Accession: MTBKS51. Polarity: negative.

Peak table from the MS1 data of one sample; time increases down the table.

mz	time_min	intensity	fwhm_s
535.036	1.29	1.1e1	4
167.880	1.29	8.1e0	5
620.987	1.29	7.2e0	5
146.942	1.29	6.1e0	8
523.958	1.30	3.2e1	5
601.141	1.30	8.1e0	3
152.898	1.31	2.8e1	4
101.027	1.31	5.1e0	6
332.010	1.32	2.7e1	5
538.930	1.32	2.1e1	6
438.030	1.32	2.0e1	7
576.872	1.32	1.6e1	3
102.945	1.32	1.1e1	8
606.066	1.32	8.9e0	5
829.974	1.33	2.5e1	4
425.992	1.34	1.4e1	3
263.936	1.34	1.0e1	4
430.006	1.34	9.2e0	7
203.009	1.34	6.1e0	3
259.018	1.34	2.6e1	3
135.970	1.34	1.6e1	6
540.037	1.34	1.3e1	4
392.036	1.35	3.8e1	5
133.012	1.35	5.1e0	4
144.957	1.36	1.2e1	5
576.860	1.36	8.1e0	5
438.040	1.37	2.0e1	6
750.030	1.37	1.5e1	4
455.946	1.37	4.1e0	4
345.907	1.38	1.8e1	4
232.956	1.38	8.1e0	4
167.026	1.39	2.1e1	4
185.057	1.39	8.3e0	6
274.100	1.39	6.7e0	4
752.025	1.40	1.1e1	5
788.011	1.40	6.1e0	5
771.026	1.41	7.5e0	7
330.031	1.42	3.7e1	3
273.093	1.42	2.9e1	6
438.046	1.42	1.7e1	4
197.050	1.42	7.1e0	5
301.027	1.42	5.1e0	5
179.045	1.43	3.8e1	9
328.061	1.43	1.9e1	6
247.841	1.43	1.6e1	4
914.910	1.43	6.1e0	4
651.115	1.44	3.1e1	6
314.997	1.44	2.6e1	5
230.952	1.44	2.4e1	8
289.070	1.44	1.3e1	5
135.055	1.44	9.1e0	6
638.089	1.44	7.4e0	4
242.071	1.44	6.1e0	7
160.006	1.45	3.4e1	8
346.032	1.45	1.8e1	6
437.044	1.45	1.7e1	5
717.111	1.45	1.5e1	5
523.968	1.45	3.4e1	6
456.960	1.46	3.1e1	3
719.073	1.47	3.8e1	4
735.063	1.48	3.9e1	3
637.123	1.48	2.7e1	3
717.087	1.48	2.1e1	6
787.998	1.48	1.6e1	3
404.028	1.48	1.3e1	6
608.828	1.48	1.0e1	4
751.032	1.49	2.6e1	5
247.847	1.50	3.4e1	3
695.118	1.50	3.2e1	5
523.953	1.51	3.3e1	7
969.164	1.51	1.8e1	4
1108.110	1.51	1.3e1	4
388.923	1.51	1.2e1	5
751.044	1.51	2.7e1	9
422.050	1.51	1.4e1	4
333.021	1.51	1.2e1	2
752.058	1.51	1.1e1	4
194.931	1.51	1.0e1	4
225.988	1.52	1.7e1	5
183.014	1.52	1.5e1	6
137.008	1.53	4.1e1	12
1223.069	1.53	3.4e1	3
1024.136	1.53	2.9e1	5
927.955	1.53	2.4e1	8
389.857	1.53	2.1e1	5
486.006	1.53	1.5e1	4
721.064	1.53	1.4e1	4
167.880	1.53	1.3e1	6
904.974	1.53	1.1e1	5
162.894	1.53	7.1e0	5
1193.042	1.54	3.6e1	6
832.988	1.54	3.3e1	6
469.990	1.54	3.3e1	6
210.005	1.54	3.0e1	4
789.010	1.54	2.2e1	4
386.941	1.54	1.1e1	6
1224.031	1.55	3.1e1	5
757.028	1.55	2.4e1	4
116.931	1.55	1.8e1	3
717.040	1.55	1.7e1	4
